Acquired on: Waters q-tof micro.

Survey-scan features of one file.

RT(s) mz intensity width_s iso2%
484 1064.898 1.5e3 6 -
484 959.795 2.2e3 8 -
484 723.606 1.9e3 2 -
484 740.583 1.3e3 2 -
485 973.762 7.1e3 8 33
485 968.845 5.8e3 6 -
485 930.824 2.7e3 3 -
485 959.816 2.5e3 2 -
485 719.667 2.3e3 1 -
485 801.678 1.6e3 2 -
485 893.758 5.7e3 5 -
485 891.814 2.7e3 3 -
485 796.745 1.7e3 1 -
485 967.844 8.7e3 5 -
485 969.848 2.2e3 3 -
485 984.802 1.6e3 3 -
485 785.699 2.5e3 3 -
485 780.742 2.0e3 3 -
486 909.733 4.4e3 6 -
486 979.850 4.3e3 9 -
486 894.761 3.6e3 6 -
486 481.462 2.5e3 3 -
486 782.746 1.3e3 1 -
486 914.817 4.6e3 5 -
486 754.729 1.4e3 3 -
486 999.777 2.0e3 7 -
486 883.717 8.0e3 4 30
486 868.744 6.0e3 5 -
486 904.816 3.8e3 6 -
486 759.679 1.7e3 3 -
486 980.856 3.1e3 7 -
486 984.812 1.7e3 4 -
486 920.777 1.6e3 6 -
486 745.673 1.5e3 2 -
486 943.850 1.4e3 4 -
487 1038.882 1.0e4 3 28
487 841.726 7.6e3 3 30
487 978.846 5.2e3 9 -
487 930.751 1.9e3 2 -
487 722.506 1.5e3 5 -
